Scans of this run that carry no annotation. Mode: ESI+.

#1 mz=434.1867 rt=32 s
{"x": [112.042,116.071,126.080,137.026,159.061,164.067,166.090,169.092,170.997,172.963,183.120,189.006,192.067,201.068,207.016,209.011,209.068,233.048,243.022,259.138,275.168,285.144,293.774,303.034,321.047,323.159,332.158,333.961,347.160,357.233,377.127,391.010,413.140,415.088,415.216,434.189],
 "y": [0.053,0.052,0.055,0.052,0.076,0.052,0.055,0.090,0.149,0.064,0.064,0.282,0.050,0.107,0.107,0.061,0.066,0.046,0.059,0.057,0.048,0.053,0.059,0.173,0.324,0.079,0.057,0.055,0.110,0.066,0.068,0.052,0.048,0.070,0.050,1.000]}

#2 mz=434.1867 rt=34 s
{"x": [146.164,169.097,170.993,171.194,173.080,182.052,189.007,201.068,204.116,207.018,227.161,253.155,259.089,264.113,276.155,277.088,284.022,286.007,289.167,290.044,303.012,303.041,303.991,304.050,304.115,305.064,321.045,363.111,376.163,382.936,392.143,400.172,416.171,432.028,432.163,434.187],
 "y": [0.051,0.151,0.116,0.046,0.049,0.066,0.403,0.097,0.046,0.138,0.058,0.046,0.049,0.061,0.065,0.048,0.053,0.056,0.058,0.048,0.048,0.187,0.046,0.049,0.051,0.082,0.172,0.049,0.053,0.058,0.054,0.056,0.077,0.046,0.071,1.000]}

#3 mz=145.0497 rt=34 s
{"x": [87.045,88.035,112.022,113.028,122.019,124.028,126.037,127.037,128.031,145.048],
 "y": [0.202,0.080,0.307,1.000,0.130,0.105,0.483,0.076,0.105,0.530]}

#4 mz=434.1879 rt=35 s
{"x": [111.078,121.065,123.059,136.051,140.066,157.977,168.062,169.094,170.995,175.029,183.111,189.004,191.020,193.152,201.073,207.017,212.065,215.072,228.204,236.077,240.066,260.138,261.150,272.160,277.071,287.121,303.040,304.107,308.220,310.026,345.877,347.160,392.182,416.180,418.134,434.186],
 "y": [0.031,0.053,0.029,0.028,0.031,0.026,0.026,0.158,0.043,0.029,0.030,0.026,0.028,0.031,0.115,0.039,0.028,0.034,0.045,0.031,0.033,0.032,0.026,0.026,0.034,0.031,0.098,0.029,0.031,0.028,0.026,0.060,0.060,0.050,0.026,1.000]}

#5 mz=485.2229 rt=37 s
{"x": [98.986,143.068,173.040,174.050,186.988,195.085,207.069,213.103,224.019,231.050,263.025,296.102,310.101,319.072,340.086,360.111,363.052,375.740,384.105,391.982,407.054,412.221,456.094,469.085,481.433,482.183,483.203,485.220],
 "y": [0.041,0.041,0.039,0.027,0.035,0.049,0.055,0.031,0.025,0.049,0.042,0.030,0.028,0.036,0.041,0.053,0.041,0.027,0.033,0.027,0.028,0.060,0.030,0.033,0.031,0.113,0.077,1.000]}

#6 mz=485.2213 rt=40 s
{"x": [75.042,120.076,166.088,191.002,198.149,210.039,236.999,237.075,308.104,334.034,369.135,414.050,424.084,426.019,437.152,443.033,452.306,464.176,479.915,482.074,482.186,483.209,483.506,483.683,485.219],
 "y": [0.022,0.023,0.030,0.023,0.035,0.019,0.031,0.024,0.017,0.020,0.039,0.028,0.017,0.036,0.024,0.037,0.040,0.027,0.017,0.023,0.033,0.157,0.017,0.046,1.000]}

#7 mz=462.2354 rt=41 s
{"x": [97.028,113.058,120.079,137.023,143.066,149.083,166.086,167.067,167.085,185.078,203.087,209.097,223.065,226.080,230.091,245.927,256.129,260.042,271.065,275.099,276.138,279.142,283.051,285.147,297.153,298.083,301.021,302.012,308.140,319.120,333.169,337.181,340.150,355.105,393.165,405.303],
 "y": [0.097,0.117,0.336,0.089,0.112,0.141,1.000,0.059,0.206,0.091,0.065,0.043,0.059,0.045,0.056,0.052,0.069,0.059,0.063,0.059,0.046,0.065,0.054,0.046,0.043,0.046,0.048,0.046,0.041,0.041,0.058,0.046,0.041,0.048,0.054,0.059]}

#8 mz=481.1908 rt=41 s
{"x": [115.084,151.038,166.085,178.079,201.057,224.092,226.068,237.004,251.073,261.098,265.075,266.994,288.071,291.065,296.061,299.091,300.914,311.113,335.116,336.179,352.041,353.136,360.076,361.127,406.982,418.047,421.158,442.019,462.192,465.188,470.041,479.047,481.190],
 "y": [0.049,0.056,0.229,0.072,0.058,0.044,0.091,0.075,0.040,0.075,0.061,0.058,0.049,0.042,0.054,0.075,0.075,0.049,0.065,0.058,0.040,0.075,0.061,0.051,0.049,0.075,0.061,0.042,0.077,0.037,0.065,0.061,1.000]}

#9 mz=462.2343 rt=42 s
{"x": [95.046,109.032,111.041,113.062,120.080,121.086,129.053,131.077,132.082,143.066,149.083,155.066,165.845,166.086,167.093,168.042,203.100,242.011,254.098,272.128,285.092,285.985,297.150,327.170,332.016,336.118,355.097,356.078,358.955,364.065,398.044,424.004,444.105],
 "y": [0.068,0.059,0.079,0.156,0.454,0.097,0.086,0.062,0.057,0.055,0.048,0.068,0.081,1.000,0.110,0.046,0.101,0.057,0.068,0.051,0.044,0.055,0.066,0.070,0.037,0.053,0.040,0.035,0.044,0.053,0.046,0.042,0.075]}

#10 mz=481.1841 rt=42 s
{"x": [123.047,155.109,165.057,166.082,185.076,196.118,199.104,214.936,215.133,224.952,228.088,231.049,233.005,244.874,251.095,252.231,254.939,264.934,271.052,275.089,280.887,285.946,318.989,319.128,341.078,353.114,369.080,390.806,398.169,422.147,429.755,438.093,445.064,452.079,464.190,481.187],
 "y": [0.044,0.068,0.054,0.082,0.068,0.072,0.042,0.052,0.064,0.046,0.080,0.046,0.060,0.042,0.066,0.040,0.044,0.040,0.054,0.068,0.056,0.044,0.040,0.074,0.070,0.054,0.056,0.046,0.058,0.044,0.066,0.046,0.058,0.046,0.060,1.000]}

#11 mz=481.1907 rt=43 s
{"x": [85.032,127.046,131.001,143.069,145.047,147.112,184.077,214.156,218.123,243.083,243.965,252.125,259.049,264.028,265.117,267.029,275.102,319.116,320.146,331.212,347.102,367.084,416.191,418.201,421.221,437.050,443.292,445.731,456.142,463.165,463.250,468.384,478.177,478.550,479.180,481.189],
 "y": [0.083,0.063,0.073,0.060,0.058,0.078,0.060,0.045,0.053,0.171,0.058,0.080,0.053,0.106,0.050,0.043,0.058,0.088,0.063,0.073,0.060,0.075,0.055,0.073,0.045,0.055,0.045,0.055,0.075,0.058,0.040,0.048,0.053,0.063,0.055,1.000]}

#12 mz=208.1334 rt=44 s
{"x": [93.070,121.064,122.066,123.089,125.987,133.018,139.131,151.027,163.085,177.063,186.005,186.968,193.079,195.070,203.007,208.135],
 "y": [0.108,1.000,0.064,0.110,0.078,0.078,0.093,0.061,0.081,0.087,0.102,0.055,0.093,0.093,0.078,0.997]}

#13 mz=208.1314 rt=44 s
{"x": [88.076,89.008,121.065,183.971,208.131],
 "y": [0.078,0.081,1.000,0.056,0.493]}

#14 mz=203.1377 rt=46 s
{"x": [82.028,84.080,84.962,86.096,87.042,111.042,116.976,125.963,132.101,138.131,155.964,156.137,157.136,160.076,174.051,174.167,174.981,179.049,181.142,184.132,185.023],
 "y": [0.038,0.037,0.043,0.111,0.028,0.033,0.022,0.039,0.135,0.046,0.030,1.000,0.156,0.040,0.028,0.033,0.030,0.038,0.024,0.032,0.024]}

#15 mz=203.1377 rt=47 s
{"x": [82.056,84.046,86.094,88.040,100.070,102.966,115.083,118.920,132.103,140.106,156.137,157.137,159.062,159.093,179.084,184.040],
 "y": [0.030,0.045,0.072,0.037,0.033,0.032,0.034,0.040,0.230,0.029,1.000,0.045,0.025,0.047,0.035,0.023]}

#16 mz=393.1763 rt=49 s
{"x": [89.059,109.103,149.039,160.075,188.068,190.002,199.988,204.973,219.073,225.025,227.104,239.002,241.027,241.240,242.101,250.157,251.096,258.088,263.169,293.020,300.171,332.018,345.181,350.200,350.967,370.889,375.178,377.111,390.741,391.192,393.176],
 "y": [0.055,0.087,0.102,0.073,0.066,0.066,0.058,0.042,0.073,0.089,0.076,0.073,0.055,0.050,0.073,0.058,0.089,0.081,0.050,0.055,0.066,0.076,0.063,0.052,0.092,0.066,0.068,0.079,0.063,0.042,1.000]}

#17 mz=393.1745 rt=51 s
{"x": [163.000,167.088,187.007,191.921,193.010,195.118,206.102,230.020,254.927,255.727,259.136,261.096,265.032,267.195,273.158,303.985,309.241,331.990,358.116,365.198,374.122,391.138,393.177],
 "y": [0.062,0.109,0.045,0.060,0.103,0.080,0.080,0.047,0.054,0.080,0.056,0.051,0.056,0.085,0.047,0.054,0.065,0.054,0.049,0.067,0.062,0.040,1.000]}

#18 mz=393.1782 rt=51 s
{"x": [120.079,138.053,141.069,144.134,144.960,156.142,161.098,164.020,167.017,174.090,220.989,233.986,268.118,274.108,288.118,291.087,295.032,313.976,332.103,345.048,361.273,376.197,377.022,377.106,391.102,393.173],
 "y": [0.070,0.067,0.070,0.070,0.086,0.094,0.059,0.054,0.132,0.083,0.108,0.070,0.062,0.046,0.094,0.048,0.059,0.062,0.062,0.075,0.065,0.054,0.097,0.067,0.043,1.000]}

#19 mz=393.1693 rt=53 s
{"x": [167.038,179.027,193.041,197.129,203.030,212.015,215.041,218.078,219.139,220.046,231.960,246.789,253.031,270.119,282.032,288.111,303.037,304.131,310.034,316.112,330.183,331.056,340.153,346.209,367.135,375.032,375.062,376.135,391.135,393.170],
 "y": [0.057,0.099,0.055,0.077,0.062,0.045,0.052,0.082,0.065,0.052,0.057,0.131,0.057,0.065,0.072,0.057,0.084,0.050,0.069,0.094,0.057,0.065,0.050,0.067,0.060,0.065,0.062,0.065,0.042,1.000]}

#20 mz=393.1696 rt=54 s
{"x": [149.012,186.064,202.021,227.195,236.002,243.963,256.116,259.992,260.105,263.138,280.013,292.037,293.952,294.953,300.098,305.208,342.846,345.236,355.075,355.181,369.271,369.880,374.186,377.130,377.334,378.119,393.173],
 "y": [0.103,0.079,0.073,0.076,0.059,0.103,0.047,0.067,0.059,0.138,0.082,0.067,0.065,0.056,0.129,0.135,0.067,0.067,0.056,0.070,0.065,0.056,0.155,0.056,0.070,0.076,1.000]}

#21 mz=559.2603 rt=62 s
{"x": [185.089,210.042,228.042,229.026,233.019,240.073,251.091,266.995,270.906,278.054,286.970,317.992,341.025,342.002,345.968,361.021,391.137,395.071,405.040,407.010,414.052,430.218,449.913,455.186,458.131,464.933,466.122,481.001,482.007,483.848,486.062,489.132,542.239,557.012,557.180,559.263],
 "y": [0.077,0.056,0.056,0.065,0.096,0.068,0.071,0.090,0.102,0.077,0.059,0.059,0.059,0.062,0.077,0.050,0.081,0.071,0.111,0.074,0.068,0.062,0.062,0.071,0.084,0.087,0.059,0.053,0.077,0.124,0.071,0.074,0.056,0.053,0.074,1.000]}

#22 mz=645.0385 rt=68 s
{"x": [143.074,174.091,220.945,231.174,290.010,318.969,440.915,451.480,469.236,499.294,517.246,540.124,568.072,590.780,599.963,642.026],
 "y": [0.543,0.413,0.543,0.804,0.804,0.413,0.674,0.500,0.609,0.674,0.543,0.391,0.543,0.435,0.456,1.000]}

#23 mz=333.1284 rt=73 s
{"x": [123.044,124.049,137.057,145.091,151.978,159.114,161.026,162.062,167.087,173.056,185.068,189.069,207.059,211.076,232.100,236.143,242.898,250.061,258.079,260.113,270.992,285.110,287.991,297.118,305.082,308.117,309.033,309.066,310.122,312.917,315.123,316.973,330.924,331.177,331.225],
 "y": [1.000,0.098,0.156,0.049,0.091,0.119,0.082,0.085,0.073,0.076,0.064,0.067,0.064,0.061,0.104,0.067,0.064,0.088,0.055,0.064,0.052,0.079,0.055,0.125,0.101,0.098,0.070,0.116,0.052,0.091,0.174,0.070,0.079,0.055,0.091]}

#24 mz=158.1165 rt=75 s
{"x": [76.931,79.010,83.042,87.065,88.075,97.064,98.099,106.992,116.975,118.942,125.001,125.036,128.952,131.083,134.987,140.104,153.964,158.118],
 "y": [0.083,0.091,0.078,0.234,0.070,0.057,0.158,0.200,0.068,0.091,0.081,0.078,0.060,0.120,0.055,0.314,0.081,1.000]}

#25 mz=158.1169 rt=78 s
{"x": [86.066,96.081,106.991,125.001,140.111,141.105,158.115],
 "y": [0.125,0.084,0.264,0.328,0.158,0.074,1.000]}

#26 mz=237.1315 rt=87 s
{"x": [100.038,103.052,107.045,119.072,120.080,131.048,131.997,143.090,146.102,146.910,166.083,172.115,177.079,190.123,191.126,192.038,195.956,237.134],
 "y": [0.051,0.037,0.044,0.230,0.039,0.040,0.032,0.037,0.039,0.040,0.037,0.032,0.040,1.000,0.109,0.049,0.028,0.040]}

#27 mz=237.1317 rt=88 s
{"x": [75.044,91.054,110.977,118.062,119.072,120.079,122.083,125.020,132.081,149.004,153.002,157.084,166.083,167.013,170.092,172.112,173.117,174.013,174.052,176.105,180.062,190.122,191.126,191.959,194.996,195.907,198.996,208.902,213.921,216.053,225.000,226.885,228.089,237.131],
 "y": [0.028,0.028,0.031,0.056,0.153,0.098,0.026,0.022,0.023,0.032,0.027,0.032,0.053,0.037,0.028,0.130,0.023,0.034,0.031,0.028,0.022,1.000,0.021,0.022,0.031,0.031,0.028,0.025,0.024,0.023,0.029,0.024,0.034,0.156]}

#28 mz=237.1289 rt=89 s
{"x": [79.055,87.067,91.054,103.054,119.072,120.077,121.064,122.071,130.065,131.087,169.050,170.929,172.094,172.114,190.122,191.127,218.114,232.107],
 "y": [0.022,0.025,0.035,0.051,0.118,0.056,0.028,0.026,0.027,0.023,0.023,0.033,0.023,0.075,1.000,0.081,0.026,0.027]}

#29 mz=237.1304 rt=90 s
{"x": [86.107,103.055,107.047,114.053,117.068,119.072,120.087,130.069,137.104,144.083,145.104,159.002,172.112,173.118,190.122,191.124,212.961,215.996,237.128],
 "y": [0.024,0.043,0.031,0.021,0.024,0.112,0.036,0.037,0.038,0.027,0.029,0.029,0.126,0.036,1.000,0.052,0.026,0.023,0.062]}

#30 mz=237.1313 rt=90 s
{"x": [84.961,86.061,87.068,103.051,113.964,114.994,118.068,119.073,120.071,132.081,161.060,163.061,166.086,168.897,172.109,188.066,190.042,190.068,190.122,191.131,192.128,196.973,203.937,219.175,221.101,235.083,237.130],
 "y": [0.022,0.025,0.061,0.021,0.027,0.027,0.065,0.136,0.044,0.041,0.026,0.021,0.058,0.021,0.114,0.021,0.028,0.025,1.000,0.026,0.021,0.021,0.028,0.023,0.021,0.021,0.079]}

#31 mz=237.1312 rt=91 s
{"x": [84.960,119.072,120.077,131.025,134.990,154.077,166.084,167.920,172.112,181.021,181.063,190.037,190.122,191.088,191.122,216.989,218.121,237.128],
 "y": [0.022,0.238,0.061,0.025,0.026,0.022,0.039,0.021,0.040,0.022,0.021,0.028,1.000,0.021,0.087,0.026,0.021,0.069]}

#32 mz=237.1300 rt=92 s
{"x": [83.050,87.067,88.037,88.075,89.072,91.052,100.076,118.026,118.063,119.072,120.067,148.110,149.059,151.990,155.083,155.973,162.123,163.073,172.058,179.118,183.911,190.122,191.126,193.979,204.914,224.942,232.941,234.058,237.132],
 "y": [0.021,0.051,0.027,0.026,0.020,0.020,0.028,0.030,0.107,0.236,0.030,0.022,0.020,0.022,0.029,0.034,0.025,0.030,0.021,0.023,0.027,1.000,0.156,0.024,0.022,0.039,0.028,0.025,0.146]}

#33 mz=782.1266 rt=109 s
{"x": [144.080,145.084,161.107,162.106,245.914,312.948,388.893,405.133,425.153,433.022,527.640,535.772,536.047,543.162,546.015,622.029,623.044,626.555,703.585,721.701,725.240,756.969],
 "y": [0.956,0.127,1.000,0.085,0.025,0.021,0.024,0.037,0.029,0.025,0.020,0.021,0.024,0.024,0.022,0.254,0.040,0.022,0.020,0.020,0.020,0.023]}

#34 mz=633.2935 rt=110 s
{"x": [193.068,194.052,285.076,289.994,312.067,328.108,328.871,344.098,356.012,364.086,376.001,431.144,440.673,465.549,480.209,495.526,498.588,516.838,532.145,538.044,571.181,599.359,629.371,630.854,631.051,633.295],
 "y": [0.041,0.027,0.035,0.042,0.027,0.028,0.027,0.058,0.032,0.027,0.039,0.041,0.051,0.039,0.059,0.048,0.028,0.038,0.035,0.028,0.025,0.030,0.041,0.042,0.039,1.000]}

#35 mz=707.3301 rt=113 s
{"x": [118.958,143.073,173.011,187.084,233.046,235.048,241.123,249.084,271.058,317.085,319.073,322.059,361.176,370.225,383.920,392.152,437.028,479.173,495.132,529.165,538.652,546.228,555.083,561.082,563.178,622.697,623.037,628.961,643.962,644.017,645.599,688.248,690.256,704.315,704.984,707.331],
 "y": [0.050,0.065,0.072,0.065,0.087,0.042,0.060,0.094,0.057,0.060,0.060,0.050,0.067,0.077,0.074,0.062,0.119,0.067,0.065,0.045,0.045,0.045,0.094,0.047,0.042,0.065,0.072,0.062,0.042,0.052,0.055,0.050,0.069,0.045,0.052,1.000]}

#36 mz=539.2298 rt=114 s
{"x": [81.035,131.066,140.071,187.086,229.065,229.101,232.069,279.110,295.152,299.122,316.126,319.132,325.139,337.912,342.943,359.126,361.142,362.167,364.059,375.241,378.053,411.042,427.036,429.031,455.004,463.108,477.009,496.130,511.755,519.268,521.176,521.285,522.277,537.226,537.290,539.228],
 "y": [0.106,0.093,0.109,0.106,0.096,0.083,0.063,0.113,0.073,0.099,0.089,0.093,0.099,0.053,0.116,0.116,0.096,0.089,0.066,0.056,0.060,0.086,0.063,0.073,0.099,0.079,0.053,0.116,0.089,0.070,0.056,0.053,0.066,0.070,0.063,1.000]}

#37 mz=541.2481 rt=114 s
{"x": [113.061,115.035,140.067,191.091,207.067,229.096,229.148,247.769,273.059,278.884,282.869,291.133,304.126,317.170,364.116,371.086,373.057,380.065,405.020,420.878,421.115,421.168,440.166,440.905,441.998,443.108,443.233,452.097,473.564,507.488,522.190,523.274,538.866,539.113,539.226,541.249],
 "y": [0.032,0.032,0.032,0.036,0.029,0.029,0.037,0.022,0.027,0.056,0.026,0.033,0.030,0.027,0.030,0.032,0.027,0.036,0.023,0.023,0.032,0.058,0.037,0.023,0.030,0.029,0.026,0.049,0.036,0.041,0.051,0.025,0.026,0.058,0.455,1.000]}

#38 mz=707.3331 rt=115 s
{"x": [117.072,157.087,241.945,243.076,250.109,311.024,315.057,321.112,323.090,353.142,365.092,366.058,370.937,388.234,393.972,396.883,399.667,419.142,431.044,442.182,482.126,499.081,500.932,503.024,519.118,530.576,548.092,549.992,586.081,609.683,627.164,688.354,704.275,707.331],
 "y": [0.052,0.045,0.051,0.052,0.028,0.052,0.051,0.045,0.063,0.051,0.040,0.044,0.061,0.035,0.047,0.045,0.049,0.030,0.028,0.042,0.035,0.028,0.049,0.078,0.030,0.037,0.033,0.056,0.044,0.035,0.037,0.038,0.099,1.000]}

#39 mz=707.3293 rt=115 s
{"x": [210.115,222.830,257.039,277.067,280.061,340.018,350.122,352.919,360.021,401.886,417.165,452.826,464.094,516.619,538.010,538.221,539.132,541.665,560.981,569.191,602.470,622.051,624.092,625.726,626.832,631.139,632.133,632.891,644.002,657.194,681.483,703.670,703.732,703.984,704.157,707.333],
 "y": [0.039,0.040,0.036,0.036,0.034,0.037,0.036,0.030,0.037,0.039,0.034,0.040,0.029,0.054,0.035,0.029,0.027,0.035,0.034,0.029,0.040,0.037,0.035,0.042,0.031,0.050,0.032,0.030,0.042,0.036,0.030,0.035,0.031,0.030,0.037,1.000]}

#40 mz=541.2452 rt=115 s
{"x": [212.924,217.027,218.855,234.082,265.082,284.123,298.100,319.072,324.934,331.098,331.137,332.098,361.136,363.120,370.011,371.438,373.129,381.088,403.051,414.793,414.993,421.162,423.166,424.001,424.218,443.163,456.984,495.153,520.725,523.039,523.228,537.139,539.120,539.167,539.230,541.246],
 "y": [0.027,0.016,0.018,0.015,0.016,0.015,0.022,0.023,0.025,0.025,0.021,0.018,0.019,0.017,0.019,0.021,0.025,0.017,0.022,0.021,0.030,0.072,0.021,0.019,0.015,0.021,0.029,0.019,0.028,0.016,0.024,0.019,0.014,0.028,0.243,1.000]}

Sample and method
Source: Homo sapiens
Instrument: maXis impact HD
Study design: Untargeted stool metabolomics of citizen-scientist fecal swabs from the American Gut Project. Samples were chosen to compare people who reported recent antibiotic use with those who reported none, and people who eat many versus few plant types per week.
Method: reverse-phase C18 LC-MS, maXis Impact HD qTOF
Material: stool (fecal swab)
Extract: 90% ethanol-water
Study: American Gut Phase 1 - Metabolomics
Keywords: human, stool, fecal, metabolome
Accession: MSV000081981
